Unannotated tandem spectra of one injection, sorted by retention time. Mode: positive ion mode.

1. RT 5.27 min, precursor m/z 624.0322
624.0307 = 22, 622.0288 = 1000, 558.0142 = 49, 541.0062 = 24, 540.0058 = 157, 477.9883 = 54, 475.9928 = 45, 455.9884 = 35, 415.9705 = 21, 413.9781 = 33, 393.9699 = 34, 331.9540 = 23

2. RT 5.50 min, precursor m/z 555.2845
412.1684 = 32, 402.2877 = 33, 393.2315 = 31, 343.1938 = 27, 314.2745 = 64, 313.2711 = 253, 296.0782 = 32, 274.0728 = 27, 268.1327 = 33, 240.2383 = 48, 239.2330 = 73, 208.0086 = 28, 184.0710 = 42, 156.0123 = 43, 155.0095 = 1000, 140.0631 = 43, 123.1213 = 29, 109.1155 = 53, 109.1004 = 40, 109.0250 = 29, 98.9862 = 105, 97.1030 = 31

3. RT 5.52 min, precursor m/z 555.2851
497.1889 = 33, 401.2843 = 30, 393.2318 = 70, 361.2654 = 23, 317.0629 = 94, 314.2720 = 96, 313.2693 = 354, 243.0262 = 34, 240.0976 = 27, 239.2347 = 116, 222.2266 = 26, 221.2242 = 40, 184.0735 = 43, 157.0213 = 27, 156.0123 = 29, 155.0096 = 1000, 137.1311 = 24, 123.1173 = 29, 109.1012 = 33, 109.0252 = 27, 98.9838 = 126, 95.0834 = 28

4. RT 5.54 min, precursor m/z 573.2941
393.2336 = 21, 335.0688 = 26, 317.0583 = 22, 315.2765 = 27, 314.2726 = 211, 313.2700 = 1000, 261.0345 = 41, 239.2351 = 43, 173.0194 = 27, 155.0096 = 155, 98.9839 = 33, 95.0844 = 21

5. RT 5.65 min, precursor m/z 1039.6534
1039.6522 = 99, 522.3367 = 40, 521.3347 = 258, 520.3324 = 1000, 502.3201 = 48, 184.0723 = 216, 104.1070 = 112

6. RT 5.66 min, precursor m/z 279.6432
250.1091 = 83, 240.0952 = 99, 228.9748 = 69, 210.9660 = 127, 208.0016 = 74, 198.9671 = 208, 192.9563 = 194, 184.0710 = 1000, 181.0247 = 98, 180.9551 = 314, 172.9485 = 113, 166.0610 = 283, 163.0154 = 67, 162.9455 = 515, 154.9398 = 107, 136.9298 = 521, 131.0001 = 125, 130.0269 = 83, 124.9987 = 405, 118.9201 = 345, 112.9905 = 383, 104.1067 = 519

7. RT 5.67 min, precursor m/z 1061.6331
1061.6332 = 159, 798.9714 = 23, 544.3195 = 79, 543.3163 = 253, 542.3124 = 1000, 539.8047 = 33, 539.3001 = 40, 535.3513 = 22, 534.3448 = 66, 521.3367 = 21, 520.3286 = 109, 502.3191 = 32, 484.2440 = 128, 483.2395 = 390, 184.0719 = 82, 105.1097 = 31, 104.1067 = 535

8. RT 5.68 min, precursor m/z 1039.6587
1039.6566 = 71, 522.3394 = 45, 521.3368 = 231, 520.3341 = 1000, 502.3234 = 59, 184.0728 = 244, 104.1075 = 136

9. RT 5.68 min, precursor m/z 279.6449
236.9857 = 222, 228.9714 = 235, 210.9634 = 491, 198.9689 = 289, 192.9567 = 287, 184.0738 = 1000, 181.0266 = 217, 180.9560 = 611, 172.9484 = 380, 166.0607 = 394, 163.0182 = 195, 162.9472 = 634, 154.9415 = 442, 139.0281 = 294, 136.9309 = 875, 135.9217 = 297, 131.0044 = 194, 125.0009 = 537, 118.9211 = 478, 112.9898 = 445, 110.9751 = 204, 104.1071 = 618

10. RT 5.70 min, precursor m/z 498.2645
393.2259 = 41, 327.2627 = 33, 326.2569 = 123, 315.2683 = 24, 314.2659 = 196, 313.2630 = 1000, 239.2292 = 61, 185.0708 = 42, 184.0680 = 519, 173.0160 = 111, 155.0058 = 174, 124.9971 = 24, 109.0982 = 26, 98.9820 = 75

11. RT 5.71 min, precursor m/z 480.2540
478.3076 = 167, 461.2044 = 124, 411.2392 = 139, 405.1410 = 147, 340.2797 = 141, 339.2768 = 1000, 338.2617 = 640, 337.2616 = 702, 315.2765 = 221, 307.2729 = 139, 306.2656 = 147, 247.2344 = 214, 184.0650 = 204, 173.0123 = 174, 154.9413 = 121, 151.1412 = 121, 149.0892 = 174, 135.1111 = 119, 133.0988 = 131, 111.0797 = 112, 109.0962 = 188, 99.0772 = 119

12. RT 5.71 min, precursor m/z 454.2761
375.2528 = 31, 351.1148 = 31, 314.3096 = 32, 314.2647 = 229, 313.2626 = 1000, 312.2556 = 47, 311.2480 = 41, 303.0965 = 32, 282.2699 = 69, 258.2433 = 48, 257.2386 = 114, 239.2285 = 60, 237.2087 = 33, 198.0519 = 33, 151.1422 = 36, 123.1136 = 42, 120.0439 = 32, 111.1148 = 31, 110.0722 = 32, 109.0982 = 79, 95.0838 = 58, 94.9949 = 33

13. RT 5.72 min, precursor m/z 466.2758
327.2660 = 52, 326.3376 = 49, 326.2685 = 267, 325.3041 = 87, 325.2619 = 1000, 325.2272 = 72, 307.9223 = 47, 295.2693 = 57, 294.2687 = 231, 278.0957 = 50, 261.0233 = 48, 251.2297 = 77, 251.1219 = 53, 243.1230 = 112, 233.2215 = 96, 155.0055 = 60, 143.1047 = 49, 135.1151 = 102, 121.0969 = 71, 111.0859 = 54, 107.0811 = 57, 97.0974 = 46

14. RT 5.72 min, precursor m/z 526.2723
523.2751 = 193, 523.2388 = 225, 461.1743 = 183, 449.1765 = 232, 431.1658 = 204, 387.2755 = 288, 385.2600 = 271, 354.2740 = 174, 343.9226 = 183, 339.2774 = 691, 338.2777 = 223, 337.2621 = 427, 313.2596 = 232, 285.9500 = 239, 210.9633 = 193, 192.9631 = 174, 184.0674 = 1000, 171.1236 = 181, 147.1129 = 248, 124.9957 = 334, 104.1044 = 506, 103.0555 = 181

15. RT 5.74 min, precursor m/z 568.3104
568.3090 = 154, 550.3000 = 41, 507.2211 = 24, 258.0976 = 25, 185.0682 = 55, 184.0655 = 1000, 124.9951 = 59, 104.1035 = 169

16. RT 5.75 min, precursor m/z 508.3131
508.3131 = 152, 490.3026 = 56, 338.2600 = 42, 337.2559 = 192, 325.2556 = 42, 258.0964 = 40, 185.0679 = 71, 184.0651 = 1000, 173.0128 = 22, 166.0561 = 21, 155.0048 = 37, 124.9950 = 48, 104.1029 = 176, 98.9796 = 32

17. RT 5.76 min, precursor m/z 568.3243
568.3237 = 131, 550.3136 = 31, 258.1033 = 30, 185.0722 = 62, 184.0696 = 1000, 124.9975 = 51, 104.1056 = 164

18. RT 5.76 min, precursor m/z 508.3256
508.3253 = 147, 490.3146 = 49, 338.2661 = 39, 337.2644 = 77, 325.2657 = 47, 258.1033 = 35, 185.0730 = 81, 184.0695 = 1000, 166.0585 = 25, 124.9985 = 61, 104.1056 = 185

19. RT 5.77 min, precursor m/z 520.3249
520.3231 = 175, 518.3074 = 20, 502.3142 = 38, 460.2417 = 20, 459.2404 = 25, 339.2790 = 26, 337.2633 = 27, 314.2650 = 22, 313.2663 = 72, 258.1017 = 25, 185.0723 = 57, 184.0691 = 1000, 166.0593 = 25, 146.9790 = 52, 124.9973 = 64, 104.1059 = 155

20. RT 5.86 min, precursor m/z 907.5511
456.2852 = 38, 455.2820 = 203, 454.2798 = 812, 437.2727 = 54, 436.2698 = 219, 394.2316 = 21, 393.2278 = 124, 315.2725 = 25, 314.2683 = 208, 313.2651 = 1000, 283.2745 = 25, 282.2708 = 64, 216.0577 = 59, 155.0083 = 24

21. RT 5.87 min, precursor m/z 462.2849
462.2863 = 132, 445.2746 = 51, 444.2726 = 176, 388.2498 = 168, 309.2883 = 99, 308.2857 = 490, 292.2812 = 35, 291.2805 = 193, 290.2765 = 1000, 206.1874 = 49, 198.0488 = 39, 180.1700 = 65, 178.1535 = 54, 155.0072 = 100, 152.1408 = 41, 135.1129 = 37, 121.0993 = 65, 119.0855 = 36, 107.0854 = 61, 98.9832 = 66, 95.0855 = 41, 93.0676 = 34

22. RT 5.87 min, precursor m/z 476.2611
476.2615 = 50, 449.1839 = 49, 434.2221 = 193, 433.2777 = 38, 433.2197 = 1000, 415.2105 = 122, 354.2603 = 47, 353.2599 = 70, 339.2805 = 74, 337.2607 = 40, 314.2672 = 122, 313.2653 = 399, 308.9346 = 41, 290.9258 = 62, 252.9164 = 33, 239.2349 = 35, 194.9974 = 103, 192.9539 = 56, 136.9285 = 44, 135.1146 = 47, 120.9644 = 61, 109.1025 = 44

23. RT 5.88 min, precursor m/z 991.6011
991.6013 = 231, 599.3948 = 20, 498.3094 = 63, 497.3082 = 449, 496.3071 = 1000, 478.2948 = 81, 184.0623 = 331, 104.1016 = 184

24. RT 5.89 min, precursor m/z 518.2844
518.2832 = 129, 478.2920 = 41, 461.2209 = 34, 460.2176 = 206, 459.2158 = 1000, 415.1909 = 23, 314.2547 = 41, 313.2516 = 217, 184.0607 = 67, 146.9725 = 208, 105.1039 = 22, 104.1012 = 269

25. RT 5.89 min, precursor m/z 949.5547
498.3089 = 56, 497.3069 = 256, 496.3040 = 1000, 478.2951 = 53, 185.0637 = 21, 184.0613 = 242, 104.1009 = 108

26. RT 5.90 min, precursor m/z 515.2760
515.2753 = 30, 485.7416 = 33, 479.2969 = 26, 478.2938 = 93, 460.2187 = 92, 459.2150 = 1000, 449.1636 = 21, 415.1916 = 25, 314.2552 = 30, 313.2514 = 243, 240.0841 = 32, 184.0620 = 47, 180.9464 = 32, 162.9352 = 35, 146.9723 = 159, 104.1012 = 370

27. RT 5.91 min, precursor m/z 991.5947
991.5914 = 357, 599.3893 = 48, 510.3134 = 48, 498.3055 = 162, 497.3047 = 921, 497.0347 = 78, 496.3036 = 1000, 479.2936 = 57, 478.2907 = 269, 313.2492 = 26, 258.0898 = 36, 185.0629 = 52, 184.0610 = 557, 105.1033 = 23, 104.1009 = 369

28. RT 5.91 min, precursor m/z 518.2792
518.2797 = 131, 478.2890 = 45, 461.2139 = 34, 460.2131 = 240, 459.2111 = 1000, 415.1870 = 27, 314.2516 = 53, 313.2482 = 231, 184.0598 = 42, 162.9351 = 31, 146.9712 = 203, 104.1002 = 319

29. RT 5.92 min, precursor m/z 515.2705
515.2716 = 34, 479.2928 = 29, 478.2893 = 123, 478.2193 = 24, 460.2131 = 120, 459.2108 = 1000, 449.1604 = 47, 415.1864 = 37, 314.2531 = 35, 313.2488 = 284, 240.0816 = 32, 212.0367 = 26, 184.0584 = 52, 180.9435 = 33, 162.9349 = 42, 146.9710 = 170, 105.1024 = 26, 104.1000 = 399

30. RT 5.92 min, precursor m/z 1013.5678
1013.5690 = 121, 1011.5677 = 33, 1011.0612 = 43, 1010.5612 = 25, 763.9164 = 32, 763.4166 = 41, 762.9153 = 61, 520.2861 = 51, 519.2826 = 218, 518.2792 = 1000, 515.7720 = 39, 515.2683 = 57, 510.3126 = 62, 497.3032 = 26, 496.2990 = 80, 478.2915 = 24, 460.2132 = 65, 459.2105 = 318, 184.0592 = 47, 105.1039 = 36, 104.1001 = 482

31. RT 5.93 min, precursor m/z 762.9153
762.9144 = 86, 555.1284 = 58, 519.2818 = 39, 518.2775 = 122, 516.2748 = 70, 515.7716 = 240, 515.2691 = 287, 510.3127 = 39, 496.3010 = 100, 486.2367 = 54, 485.7372 = 121, 479.2934 = 42, 478.2906 = 178, 478.2222 = 44, 459.2111 = 148, 359.1510 = 59, 313.2476 = 90, 240.0796 = 64, 185.0622 = 100, 184.0597 = 1000, 105.1036 = 49, 104.1000 = 928

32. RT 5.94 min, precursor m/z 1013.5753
1013.5731 = 152, 1011.0683 = 43, 1010.5724 = 30, 763.9221 = 23, 763.4213 = 43, 762.9200 = 42, 520.2908 = 58, 519.2857 = 239, 518.2827 = 1000, 515.7772 = 32, 515.2740 = 69, 511.3208 = 20, 510.3168 = 46, 497.3030 = 29, 496.3016 = 96, 478.2949 = 22, 460.2160 = 103, 459.2144 = 361, 313.2543 = 20, 184.0611 = 32, 105.1036 = 28, 104.1008 = 542

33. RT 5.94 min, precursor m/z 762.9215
762.9208 = 33, 760.5258 = 60, 519.2871 = 25, 518.2814 = 83, 516.2787 = 26, 515.7793 = 43, 515.2734 = 115, 496.3017 = 32, 485.7390 = 33, 478.2924 = 80, 467.1770 = 21, 459.2126 = 85, 359.1535 = 22, 313.2524 = 40, 240.0819 = 22, 186.0634 = 27, 185.0637 = 72, 184.0608 = 1000, 124.9913 = 36, 105.1036 = 26, 104.1008 = 337

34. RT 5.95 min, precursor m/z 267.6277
246.9720 = 200, 228.9678 = 210, 216.9635 = 135, 210.9576 = 250, 198.9556 = 285, 192.9431 = 177, 184.0610 = 1000, 180.9457 = 425, 178.0927 = 135, 172.9408 = 248, 166.0505 = 181, 162.9370 = 318, 154.9292 = 339, 136.9224 = 484, 135.9143 = 163, 124.9923 = 342, 118.9124 = 349, 113.0059 = 134, 112.9829 = 521, 105.1079 = 128, 104.1009 = 448, 98.9782 = 203

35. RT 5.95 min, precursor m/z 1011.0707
1011.0711 = 25, 763.4230 = 47, 762.9186 = 77, 520.2855 = 33, 519.2859 = 289, 518.2823 = 1000, 516.2788 = 23, 515.2767 = 24, 511.3218 = 20, 510.3195 = 62, 498.3040 = 24, 497.3085 = 29, 496.3028 = 126, 478.2932 = 22, 460.2170 = 75, 459.2135 = 419, 340.2645 = 22, 198.0753 = 24, 184.0608 = 58, 105.1039 = 39, 104.1008 = 457

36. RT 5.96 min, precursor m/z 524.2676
353.2660 = 29, 352.2650 = 154, 341.2774 = 27, 340.2728 = 263, 339.2699 = 1000, 306.2600 = 40, 265.2388 = 96, 260.0386 = 25, 247.2269 = 60, 184.0643 = 123, 173.0126 = 118, 155.0027 = 147, 149.1236 = 33, 135.1102 = 49, 121.0957 = 43, 109.0969 = 29, 107.0800 = 29, 106.0440 = 36, 104.1036 = 56, 98.9801 = 71, 97.0977 = 28, 95.0823 = 28

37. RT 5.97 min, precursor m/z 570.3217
570.3224 = 180, 552.3126 = 56, 475.1834 = 26, 258.0965 = 46, 185.0656 = 55, 184.0639 = 1000, 163.0063 = 23, 155.0027 = 35, 124.9939 = 91, 104.1023 = 236

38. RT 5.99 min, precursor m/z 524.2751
353.2708 = 36, 352.2694 = 149, 341.2798 = 38, 340.2777 = 232, 339.2749 = 1000, 265.2419 = 122, 247.2325 = 46, 185.0693 = 44, 184.0663 = 491, 173.0130 = 130, 155.0053 = 146, 149.1268 = 36, 135.1128 = 32, 124.9959 = 25, 121.0977 = 36, 109.0968 = 31, 106.0468 = 32, 98.9812 = 76, 95.0837 = 20

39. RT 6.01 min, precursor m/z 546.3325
546.3312 = 185, 528.3204 = 35, 363.2740 = 22, 258.0999 = 30, 185.0691 = 57, 184.0672 = 1000, 124.9958 = 63, 104.1040 = 189

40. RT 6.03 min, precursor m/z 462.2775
462.2782 = 135, 421.2353 = 123, 420.2410 = 403, 419.2348 = 1000, 401.2244 = 139, 340.2803 = 97, 339.2691 = 116, 308.2890 = 127, 298.1183 = 94, 293.2001 = 95, 293.1558 = 98, 291.2740 = 164, 290.2716 = 352, 263.9296 = 113, 190.9708 = 95, 163.9960 = 91, 160.9176 = 139, 145.9954 = 101, 136.9254 = 112, 133.0573 = 94, 120.9596 = 99, 95.0815 = 163

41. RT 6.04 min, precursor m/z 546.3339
546.3332 = 142, 528.3223 = 32, 363.2738 = 22, 258.1003 = 25, 185.0698 = 52, 184.0675 = 1000, 146.9768 = 27, 124.9970 = 69, 104.1047 = 195

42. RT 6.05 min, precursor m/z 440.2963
438.2761 = 121, 397.2534 = 90, 364.2466 = 129, 364.2062 = 70, 338.1950 = 65, 337.1901 = 105, 299.2788 = 133, 284.2842 = 357, 268.2775 = 73, 267.2773 = 302, 266.2737 = 1000, 243.9442 = 66, 240.2576 = 62, 240.0901 = 80, 184.0700 = 136, 184.0149 = 87, 173.0158 = 97, 155.0046 = 172, 142.0272 = 60, 133.0588 = 138, 129.1116 = 67, 98.9807 = 284

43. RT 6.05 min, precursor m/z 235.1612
235.1609 = 1000, 219.1309 = 81, 206.0839 = 21, 181.1072 = 28, 180.1035 = 232, 179.1006 = 922, 164.0760 = 25, 163.0711 = 84, 149.0931 = 22, 149.0531 = 19, 135.0740 = 19, 131.0805 = 25, 130.0755 = 20, 123.0404 = 71, 107.0451 = 28, 96.0963 = 19

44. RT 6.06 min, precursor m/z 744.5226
744.5160 = 38, 606.5239 = 61, 605.5217 = 135, 604.5103 = 532, 603.5102 = 1000, 342.2957 = 36, 341.2931 = 43, 338.2618 = 32, 319.2501 = 35, 310.2975 = 50, 306.2702 = 65, 267.2570 = 41, 265.2397 = 44, 263.2310 = 49, 245.2201 = 49, 184.1066 = 41, 184.0671 = 218, 151.1463 = 37, 137.1313 = 54, 135.1130 = 34, 123.1126 = 62, 95.0849 = 41

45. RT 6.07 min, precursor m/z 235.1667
235.1659 = 855, 220.1379 = 25, 219.1333 = 80, 205.1181 = 22, 180.1082 = 206, 179.1044 = 1000, 177.0873 = 44, 163.1109 = 21, 163.0730 = 83, 135.0790 = 33, 123.0433 = 92, 107.0479 = 39, 95.0490 = 33

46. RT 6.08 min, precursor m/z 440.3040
438.2874 = 82, 421.2861 = 55, 420.2765 = 127, 397.2652 = 64, 364.2621 = 46, 341.2243 = 45, 337.1973 = 68, 291.0800 = 41, 285.2948 = 85, 284.2886 = 224, 281.0617 = 40, 267.2823 = 513, 266.2804 = 1000, 248.1143 = 44, 235.1647 = 66, 180.0229 = 61, 155.0095 = 85, 140.0650 = 58, 133.0631 = 120, 129.1251 = 42, 109.1023 = 40, 98.9839 = 119

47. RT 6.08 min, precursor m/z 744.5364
739.4485 = 36, 605.5306 = 111, 604.5243 = 469, 603.6116 = 41, 603.5214 = 1000, 502.3213 = 36, 482.3463 = 68, 476.2294 = 39, 341.2975 = 55, 310.3074 = 51, 308.2867 = 52, 306.2738 = 76, 267.2617 = 49, 265.2469 = 42, 263.2290 = 60, 235.1655 = 81, 184.0696 = 191, 151.1472 = 39, 133.0988 = 51, 123.1151 = 55, 121.0981 = 38, 109.0999 = 88

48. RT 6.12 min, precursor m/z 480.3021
341.2889 = 24, 340.2873 = 191, 339.2845 = 1000, 309.2919 = 34, 308.2898 = 134, 265.2481 = 35, 216.0594 = 21, 184.0710 = 38, 173.0185 = 22, 155.0091 = 42, 135.1151 = 22, 104.1068 = 28, 98.9837 = 21

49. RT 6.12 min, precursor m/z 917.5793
482.3520 = 33, 482.3039 = 32, 481.3022 = 227, 480.2997 = 990, 463.2906 = 61, 462.2892 = 269, 440.2940 = 29, 439.2933 = 153, 438.2899 = 649, 420.2787 = 78, 419.2481 = 86, 341.2912 = 25, 340.2862 = 235, 339.2838 = 1000, 309.2914 = 27, 308.2890 = 82, 284.2904 = 108, 267.2820 = 29, 266.2805 = 153, 216.0603 = 62, 198.0505 = 32, 155.0085 = 63

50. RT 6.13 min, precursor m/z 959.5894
523.3485 = 60, 522.3446 = 185, 482.3059 = 40, 481.3021 = 220, 480.2996 = 1000, 463.2910 = 58, 462.2890 = 211, 419.2469 = 74, 341.2900 = 25, 340.2864 = 160, 339.2837 = 814, 308.2901 = 57, 216.0591 = 37, 198.0496 = 25, 184.0706 = 43

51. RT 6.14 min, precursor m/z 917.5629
482.2959 = 40, 481.2930 = 187, 480.2907 = 942, 463.2828 = 65, 462.2802 = 254, 440.2833 = 21, 439.2844 = 117, 438.2811 = 605, 420.2704 = 93, 419.2396 = 75, 364.2476 = 40, 340.2803 = 211, 339.2774 = 1000, 308.2828 = 102, 285.2887 = 22, 284.2850 = 92, 267.2769 = 37, 266.2744 = 166, 265.2433 = 29, 216.0558 = 65, 198.0453 = 28, 155.0054 = 58

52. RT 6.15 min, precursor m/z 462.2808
460.2588 = 59, 458.2362 = 44, 419.2268 = 83, 418.2257 = 208, 417.2216 = 1000, 413.7255 = 57, 399.2135 = 103, 337.2532 = 99, 335.2631 = 44, 268.8882 = 51, 267.8690 = 50, 220.0263 = 46, 213.9479 = 47, 196.9957 = 53, 194.9960 = 78, 177.9897 = 72, 176.9870 = 379, 165.0879 = 49, 164.0080 = 44, 149.0987 = 43, 124.0468 = 65, 123.0399 = 55

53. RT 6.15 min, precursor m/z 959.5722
524.3399 = 48, 523.3375 = 292, 522.3353 = 1000, 504.3249 = 53, 482.2953 = 55, 481.2925 = 219, 480.2904 = 950, 463.2820 = 70, 462.2803 = 256, 438.2801 = 21, 419.2396 = 85, 341.2832 = 30, 340.2801 = 209, 339.2772 = 887, 308.2833 = 69, 265.2437 = 21, 216.0556 = 44, 184.0674 = 282, 155.0072 = 30, 104.1046 = 84

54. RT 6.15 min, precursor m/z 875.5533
440.2861 = 50, 439.2846 = 270, 438.2811 = 1000, 421.2764 = 37, 420.2703 = 143, 395.2390 = 36, 364.2487 = 51, 297.2687 = 22, 285.2869 = 62, 284.2856 = 250, 267.2778 = 81, 266.2749 = 406, 184.0656 = 26, 155.0068 = 35, 142.0220 = 32

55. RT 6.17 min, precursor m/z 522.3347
522.3323 = 210, 504.3205 = 70, 339.2735 = 71, 258.0985 = 46, 185.0691 = 118, 184.0680 = 1000, 166.0561 = 39, 124.9959 = 141, 104.1042 = 377

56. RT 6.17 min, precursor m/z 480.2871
341.2797 = 22, 340.2766 = 177, 339.2738 = 1000, 309.2824 = 44, 308.2804 = 170, 265.2418 = 39, 247.2293 = 28, 240.0889 = 56, 216.0528 = 27, 184.0644 = 155, 181.0186 = 54, 166.0575 = 27, 155.0042 = 34, 135.1107 = 35, 124.9955 = 50, 109.0960 = 28, 104.1032 = 53, 98.9810 = 24, 95.0821 = 22

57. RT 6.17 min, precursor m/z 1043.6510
1043.6517 = 134, 524.3355 = 43, 523.3338 = 320, 522.3317 = 1000, 504.3200 = 45, 184.0661 = 214, 104.1037 = 116

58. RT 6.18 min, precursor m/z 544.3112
544.3115 = 192, 505.3214 = 22, 504.3189 = 36, 487.2455 = 53, 486.2433 = 230, 485.2404 = 1000, 441.2157 = 23, 340.2763 = 43, 339.2735 = 154, 184.0661 = 51, 146.9760 = 197, 104.1035 = 323

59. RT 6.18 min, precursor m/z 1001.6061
524.3358 = 46, 523.3330 = 267, 522.3301 = 1000, 504.3192 = 51, 481.3245 = 93, 480.3210 = 294, 184.0656 = 217, 104.1033 = 129

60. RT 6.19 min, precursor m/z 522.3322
522.3291 = 318, 505.3201 = 41, 504.3171 = 168, 445.2457 = 20, 340.2740 = 32, 339.2716 = 151, 258.0970 = 124, 186.0686 = 30, 185.0680 = 212, 184.0678 = 1000, 166.0552 = 84, 124.9952 = 229, 105.1058 = 38, 104.1040 = 473

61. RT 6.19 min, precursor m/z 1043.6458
1043.6451 = 200, 536.3400 = 21, 524.3320 = 70, 523.3304 = 480, 522.3292 = 1000, 504.3166 = 75, 184.0653 = 338, 104.1031 = 198

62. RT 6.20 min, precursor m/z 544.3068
544.3060 = 178, 504.3135 = 26, 487.2418 = 47, 486.2390 = 229, 485.2368 = 1000, 475.1864 = 25, 441.2111 = 26, 340.2744 = 49, 339.2704 = 182, 184.0644 = 41, 146.9749 = 213, 105.1052 = 21, 104.1027 = 314

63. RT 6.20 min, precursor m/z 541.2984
541.2980 = 28, 511.7621 = 31, 505.3204 = 27, 504.3145 = 94, 504.2490 = 21, 486.2390 = 111, 485.2363 = 1000, 475.1853 = 56, 457.1728 = 21, 340.2750 = 28, 339.2708 = 192, 321.1914 = 31, 240.0850 = 30, 212.0406 = 22, 184.0641 = 62, 180.9478 = 20, 162.9381 = 27, 146.9747 = 168, 104.1026 = 343

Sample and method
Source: Homo sapiens
Instrument: maXis
Material: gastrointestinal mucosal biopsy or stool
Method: organic extract, maXis
Dataset: Human dataset
Tags: Human, Gastrointestinal tract
